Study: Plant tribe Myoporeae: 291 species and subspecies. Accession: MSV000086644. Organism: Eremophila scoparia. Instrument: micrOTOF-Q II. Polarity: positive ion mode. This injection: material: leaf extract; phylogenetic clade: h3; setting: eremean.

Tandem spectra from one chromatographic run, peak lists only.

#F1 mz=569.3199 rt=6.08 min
strong (>30%): 215.1426 233.1546 251.1637
medium (5-30%): 161.0961 173.0954 175.1120 177.0539 177.0893 216.1448 252.1633 267.1570
weak (<5%): 149.0948 234.1628 285.1637

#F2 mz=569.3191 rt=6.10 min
strong (>30%): 215.1426 233.1521 251.1643
medium (5-30%): 161.0967 173.0958 175.1112 177.0549 177.0892 216.1465 234.1549 252.1676 267.1549
weak (<5%): 167.1077 285.1696

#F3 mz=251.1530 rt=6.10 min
strong (>30%): 145.1005 149.0990 158.0751 159.0799 173.0959 175.1122
medium (5-30%): 59.0496 95.0836 105.0706 119.0869 121.0661 131.0835 133.1035 135.0832 146.1001 147.0842 147.1135 155.0859 160.0874 161.0969 172.0925 174.1019 176.1155 177.0923 186.1051 187.1136 200.1160 215.1471

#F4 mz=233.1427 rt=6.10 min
strong (>30%): 135.0786 145.1003 158.0728 159.0807 160.0872 161.0931 172.0869 173.0953
medium (5-30%): 79.0564 91.0521 93.0700 105.0701 119.0828 129.0684 131.0829 133.1048 145.0676 147.0796 149.0963 155.0859 160.1400 169.1039 174.1008 175.1091 177.0929 187.1119 200.1184 215.1461

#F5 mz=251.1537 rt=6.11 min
strong (>30%): 149.0982 161.0955 173.0956 175.1111
medium (5-30%): 91.0556 93.0699 105.0691 119.0853 121.0660 131.0858 133.1005 135.0802 145.0655 145.1026 145.1396 155.0854 157.0981 158.0721 159.0782 160.0891 162.0632 172.0872 174.0998 177.0943 186.1073 187.1123 200.1195 215.1427

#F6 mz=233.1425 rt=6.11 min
strong (>30%): 135.0808 145.1024 149.0942 158.0733 159.0788 160.0860 161.0959 172.0864 173.0951
medium (5-30%): 91.0528 95.0822 105.0696 117.0711 119.0858 121.0654 131.0852 136.0852 145.0660 146.1038 155.0858 169.0999 175.1129 177.0925 185.0970 186.1035 187.1131 200.1186 215.1420

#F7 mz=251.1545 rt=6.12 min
strong (>30%): 149.0958 161.0933 173.0964
medium (5-30%): 91.0562 105.0748 107.0861 119.0868 121.0683 131.0861 133.1019 135.0828 145.1021 147.0812 147.1160 155.0887 158.0730 159.0789 160.0896 162.0716 172.0877 174.1000 175.1111 176.1130 177.0911 186.1020 187.1139 200.1205 215.1422

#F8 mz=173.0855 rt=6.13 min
strong (>30%): 130.0775 158.0719
medium (5-30%): 91.0583 105.0697 109.1080 115.0535 117.0677 119.0832 128.0624 129.0715 131.0488 131.0798 142.0791 145.0641 145.1010 155.0891 157.0687 159.0763 160.0922
weak (<5%): 77.0384 144.0841 154.0769 154.1479

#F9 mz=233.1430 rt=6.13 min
strong (>30%): 135.0811 145.1001 158.0726 159.0793 160.0870 161.0967 172.0867 173.0973
medium (5-30%): 69.0681 91.0532 93.0693 105.0701 117.0682 119.0901 129.0723 131.0867 136.0826 143.0853 145.0632 149.0947 155.0856 160.1189 162.0920 174.1011 177.1023 185.0948 187.1093 215.1424

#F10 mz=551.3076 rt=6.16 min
strong (>30%): 177.0558
medium (5-30%): 173.0954 178.0560 215.1377 233.1543 234.1525 251.1665 265.1506 267.1591 303.0486 321.0962 339.1029
weak (<5%): 81.0301 149.1041 157.0612 163.0872 174.0966 175.0308 175.1130 178.1093 179.0554 195.0656 267.2631 269.1938 340.1155 355.2534 418.3155 471.2330

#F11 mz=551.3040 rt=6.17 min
strong (>30%): 177.0557
medium (5-30%): 173.0999 178.0604 195.0692 215.1443 233.1550 251.1604 269.1743 303.0437 321.1049 339.1105
weak (<5%): 127.0327 161.0958 167.1061 234.1606 372.1695

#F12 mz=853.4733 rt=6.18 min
strong (>30%): 251.1652 267.1608 285.1685 569.3275
medium (5-30%): 233.1586 251.9624 252.1717 286.1699 366.0462 551.3258 552.3088 569.5923 570.3334 570.4240
weak (<5%): 167.1142

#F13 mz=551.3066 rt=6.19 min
strong (>30%): 177.0551
medium (5-30%): 178.0585 215.1481 233.1544 251.1619 269.1744 303.0525 339.1152
weak (<5%): 69.0749 145.0292 173.1009 179.0774 195.0581 252.1605 267.1604 321.0906 341.1159

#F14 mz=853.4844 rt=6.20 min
strong (>30%): 251.1643 285.1701 569.3360
medium (5-30%): 161.1107 211.1299 216.1492 233.1576 252.1637 252.2046 267.1597 286.1681 551.3227 552.3421 570.3287 571.3503
weak (<5%): 533.3116

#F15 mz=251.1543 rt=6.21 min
strong (>30%): 145.1013 149.0963 158.0709 159.0789 161.0944 173.0958 175.1109
medium (5-30%): 73.0631 93.0703 105.0695 107.0869 119.0853 121.0991 131.0853 133.1008 135.0808 135.1189 146.0718 155.0838 160.0870 162.0669 172.0896 174.1014 177.0933 186.1061 187.1062 200.1186 215.1434

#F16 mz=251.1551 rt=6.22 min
strong (>30%): 107.0872 135.0809 145.0997 149.0944 158.0723 160.0857 173.0951 175.1124 177.0919
medium (5-30%): 59.0471 93.0706 105.0699 109.0992 119.0818 121.1002 131.0869 133.0992 135.1170 147.0818 155.0865 159.0807 161.0970 161.1304 174.1001 187.1123 190.1315 200.1194 215.1469

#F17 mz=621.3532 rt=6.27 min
strong (>30%): 175.1116 215.1436 233.1531
medium (5-30%): 121.0994 176.1141 205.1585 216.1463 234.1557 275.1644 293.1791 311.1813 312.1929
weak (<5%): 129.9378 161.0946 173.0944 193.1159 251.1621 252.1663 252.7555 276.1634 294.1811 317.0524

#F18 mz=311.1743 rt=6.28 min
strong (>30%): 107.0870 109.0656 121.1008 133.1014 145.1001 147.1169 149.0962 157.1010 161.0970 173.0958 173.1290 175.1118 187.1484 215.1442 216.1480 233.1541
medium (5-30%): 81.0715 93.0693 95.0835 105.0721 131.0875 135.0818 139.0749 147.0805 159.0808 176.1155 191.1404 197.1315

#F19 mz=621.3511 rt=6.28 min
strong (>30%): 215.1442 233.1543
medium (5-30%): 175.1108 216.1477 234.1565 275.1636 293.1760 311.1857
weak (<5%): 121.1063 176.1147 205.1573 251.1647

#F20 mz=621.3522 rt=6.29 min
strong (>30%): 215.1428 233.1532
medium (5-30%): 175.1103 216.1459 234.1554 251.1681 275.1630 293.1731 311.1865
weak (<5%): 163.0362 193.1214 205.1621 312.1941

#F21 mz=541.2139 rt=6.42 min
strong (>30%): 149.0972 167.1075 311.1512 329.1555
medium (5-30%): 81.0694 121.1030 127.0404 145.0530 150.0966 168.1097 177.0522 195.0695 293.1389 312.1486 330.1613 340.1029
weak (<5%): 93.0719 294.1426 329.2802 331.1667

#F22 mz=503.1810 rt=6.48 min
strong (>30%): 137.0613 175.0724 311.1303 323.1286
medium (5-30%): 85.0284 93.0702 119.0504 127.0409 133.0989 138.0645 145.0479 161.0604 162.0689 163.0750 177.0536 187.0806 189.1756 191.1482 199.0834 217.1582 235.1698 263.1368 279.1012 291.1105 292.1102 295.1295 312.1315 324.1540

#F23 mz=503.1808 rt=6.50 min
strong (>30%): 137.0601 175.0766 311.1310 323.1277
medium (5-30%): 85.0280 97.0334 107.0892 127.0415 131.0470 133.0944 138.0652 145.0478 149.0931 161.0569 163.0796 167.1072 177.0505 187.0752 199.0786 217.1635 251.1065 279.1005 280.1021 291.1003 292.1161 312.1358 323.1870 324.1255

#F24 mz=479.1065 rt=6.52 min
strong (>30%): 317.0647
medium (5-30%): 85.0287 91.0386 97.0272 105.0334 127.0441 145.0472 149.0998 177.0585 311.1467 318.0664
weak (<5%): 142.0833 144.0328 167.1091 178.0562 247.1596 249.0928 307.1054

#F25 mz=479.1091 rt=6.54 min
strong (>30%): 317.0671
medium (5-30%): 85.0282 105.0347 145.0508 177.0575 318.0642
weak (<5%): 81.0331 109.0286 127.0371 149.0959 319.0693

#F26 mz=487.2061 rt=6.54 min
strong (>30%): 149.0966
medium (5-30%): 121.1010 150.1006 177.0691 293.1372 311.1453
weak (<5%): 93.0710 107.0510 167.1060 213.1416 294.1405

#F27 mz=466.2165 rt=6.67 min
strong (>30%): 167.0704
medium (5-30%): 149.0596 168.0738
weak (<5%): 95.0493 121.0638 139.0772 329.1255

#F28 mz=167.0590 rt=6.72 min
strong (>30%): 77.0380 91.0540 93.0702
medium (5-30%): 65.0396 78.0422 79.0537 81.0331 82.0823 94.0719 95.0101 103.0520 105.0443 121.0640 123.0442
weak (<5%): 69.0310

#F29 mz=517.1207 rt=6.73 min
strong (>30%): 163.0397 177.0518
medium (5-30%): 145.0334 164.0372 229.1638

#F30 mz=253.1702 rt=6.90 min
strong (>30%): 119.0859 133.1016 135.0818 161.0975
medium (5-30%): 59.0484 67.0541 69.0338 81.0682 83.0486 85.0669 91.0539 93.0689 95.0866 105.0712 107.0855 109.0650 109.1015 111.0803 121.0646 146.0750 147.0814 147.1142 157.1014 159.1141 162.1015 175.1145 175.1470 177.1255

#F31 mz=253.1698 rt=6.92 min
strong (>30%): 119.0864 133.1016 135.0807 161.0968
medium (5-30%): 69.0329 69.0697 81.0692 83.0486 91.0534 93.0702 95.0854 105.0692 107.0855 109.0637 121.0647 147.0815 157.1011 159.1171 162.0988 175.1109 175.1468 177.1290
weak (<5%): 59.0487 67.0529 123.0792 134.1048 136.0838 217.1581

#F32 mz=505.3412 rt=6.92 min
strong (>30%): 217.1593 253.1797
medium (5-30%): 133.1022 135.0793 161.0968 177.1286 218.1631 235.1701 254.1828
weak (<5%): 119.0865

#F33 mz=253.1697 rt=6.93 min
strong (>30%): 119.0857 133.1012 135.0804 161.0964
medium (5-30%): 59.0490 69.0336 69.0698 83.0491 91.0540 93.0693 105.0707 107.0854 121.0648 123.0812 147.0817 157.1024 159.1183 162.0996 175.1117 175.1460 177.1278 217.1591
weak (<5%): 81.0691 85.0653 95.0859 109.1016 146.0743 147.1110

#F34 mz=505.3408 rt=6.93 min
strong (>30%): 217.1578 253.1795
medium (5-30%): 133.1008 135.0797 161.0958 177.1263 218.1618 235.1713 254.1832
weak (<5%): 119.0862

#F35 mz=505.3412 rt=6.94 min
strong (>30%): 217.1584 253.1791
medium (5-30%): 133.1025 135.0805 161.0965 177.1274 218.1627 235.1689 254.1839
weak (<5%): 119.0849

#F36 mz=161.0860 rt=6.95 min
strong (>30%): 91.0544 105.0702 121.0656 128.0612 131.0496 133.0991 145.0658 146.0731
medium (5-30%): 77.0383 79.0532 93.0709 103.0562 104.0576 106.0772 107.0522 115.0579 117.0684 118.0698 119.0836 129.0706 131.0807 132.0542 143.0847 144.0615 144.0891 144.1134 147.0745 155.0587

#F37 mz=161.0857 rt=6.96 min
strong (>30%): 91.0539 105.0705 121.0664 131.0497 145.0657 146.0727
medium (5-30%): 77.0387 79.0545 93.0699 103.0530 104.0608 106.0749 107.0509 115.0545 116.0622 117.0709 118.0741 119.0840 128.0665 129.0723 132.0574 132.0862 133.1007 134.1030 143.0982 144.0967 147.0758
weak (<5%): 122.0691

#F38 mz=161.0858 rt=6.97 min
strong (>30%): 105.0697 121.0648 131.0499 145.0647 146.0723
medium (5-30%): 69.0312 77.0398 79.0546 91.0542 93.0691 103.0528 107.0468 115.0530 116.0604 117.0703 118.0758 119.0862 122.0705 128.0606 129.0710 130.0752 132.0558 133.0688 133.1004 134.1049
weak (<5%): 106.0740 147.0761 155.0571

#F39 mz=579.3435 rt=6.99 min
strong (>30%): 217.1603 253.1795
medium (5-30%): 133.0998 135.0792 161.0952 175.1107 177.1259 215.1463 216.1460 218.1620 235.1627 254.1831 309.1653
weak (<5%): 121.0640 167.1016 175.1553 189.1220 233.1516 236.1649

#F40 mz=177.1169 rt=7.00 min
strong (>30%): 69.0343 77.0379 79.0546 81.0690 89.0387 91.0530 93.0701 105.0701 121.0648
medium (5-30%): 67.0545 69.0693 78.0420 83.0477 95.0504 107.0515 107.0871 109.0647 117.0353 119.0851 122.0687 123.0795 129.0719 131.0854 134.0376 135.0791 144.0925 159.1168 160.0847

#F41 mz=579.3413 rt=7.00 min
strong (>30%): 217.1589 253.1805
medium (5-30%): 161.0959 175.1141 177.1272 215.1419 218.1658 233.1537 235.1687 254.1851 309.1716
weak (<5%): 133.1026 135.0846 147.0825 162.1010 177.0555 207.0667 216.1443 255.1794 310.1790

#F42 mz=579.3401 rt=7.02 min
strong (>30%): 217.1600 253.1804
medium (5-30%): 133.1001 135.0836 161.0977 175.1087 177.1301 215.1425 218.1564 233.1589 235.1701 254.1859 310.1704
weak (<5%): 149.0943 189.1368 205.1340 216.1520 217.2648 251.1651 276.1725 309.1651 309.2181

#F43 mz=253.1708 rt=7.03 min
strong (>30%): 119.0857 133.1011 135.0802 161.0961
medium (5-30%): 59.0497 69.0326 69.0693 83.0490 91.0549 93.0696 95.0853 105.0694 107.0852 121.0647 146.0729 147.0805 157.1014 159.1162 162.1001 175.1125 175.1459 177.1277
weak (<5%): 81.0697 109.0645 120.0891 136.0838 173.1325 217.1583

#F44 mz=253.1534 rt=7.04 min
strong (>30%): 119.0859 133.1013 135.0809 161.0964
medium (5-30%): 59.0491 69.0329 69.0695 81.0702 83.0491 91.0547 93.0702 105.0699 107.0866 121.0649 136.0841 147.0806 157.1010 159.1168 162.0990 175.1124 175.1468 177.1270 217.1587
weak (<5%): 95.0857 109.0650 120.0885 146.0726 147.1144

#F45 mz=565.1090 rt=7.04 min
strong (>30%): 317.0639
medium (5-30%): 85.0269 105.0228 109.0266 127.0409 147.0402 152.1236 159.0304 175.1136 177.0590 177.1517 215.1447 217.1641 219.1664 221.1542 231.0578 232.0710 233.1665 235.1683 251.1576 253.1805 254.1843 311.2044 317.1858 318.0627 318.1273 319.0661 473.2468

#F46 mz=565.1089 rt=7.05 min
strong (>30%): 253.1814 317.0648
medium (5-30%): 85.0280 109.0288 127.0385 159.0273 175.1134 177.0520 193.1225 215.1372 217.1575 233.1519 251.1644 293.1673 318.0688
weak (<5%): 81.0355 99.0440 105.0190 105.0393 149.0980 221.1417 231.0462 240.0961 254.1801 295.2088 311.1964 319.0556 367.2759

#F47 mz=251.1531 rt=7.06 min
strong (>30%): 119.0857 133.1017 135.0808 161.0961
medium (5-30%): 59.0490 69.0325 69.0683 81.0697 83.0492 91.0525 93.0706 95.0850 105.0704 107.0863 121.0647 147.0815 157.1010 159.1143 175.1119 175.1464 177.1266 217.1570
weak (<5%): 109.0653 109.1018 119.0494 123.0809 146.0742 147.1117

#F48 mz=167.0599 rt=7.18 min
strong (>30%): 77.0387 91.0541 93.0706
medium (5-30%): 65.0381 79.0527 81.0335 92.0600 95.0476 103.0563 105.0449 121.0647 149.0582
weak (<5%): 67.0581 78.0481 94.0735 95.0093 107.0446 107.0817 109.0627

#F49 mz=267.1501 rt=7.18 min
strong (>30%): 143.0854 145.0992 151.0764 161.0945 165.0908 170.1111 171.0820 173.0963 185.1331 189.0912 213.1296 231.1422
medium (5-30%): 59.0487 91.0543 128.0623 131.0870 147.0803 157.0995 158.0705 159.0823 172.0823 174.0721 175.0736 176.0818 188.0833 190.0945 198.1038 203.1490

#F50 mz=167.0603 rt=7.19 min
strong (>30%): 77.0383 91.0536 93.0702
medium (5-30%): 65.0379 67.0529 79.0536 81.0328 92.0583 94.0753 95.0485 103.0542 105.0457 121.0641
weak (<5%): 78.0407 81.0699 95.0113 96.0506 109.0631 149.0570

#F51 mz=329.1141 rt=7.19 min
strong (>30%): 93.0699 121.0646 149.0604 167.0706
medium (5-30%): 69.0335 85.0290 91.0546 94.0706 121.1020 122.0674 150.0656 168.0706
weak (<5%): 79.0518 81.0696 95.0862 99.0424 127.0434 139.0736
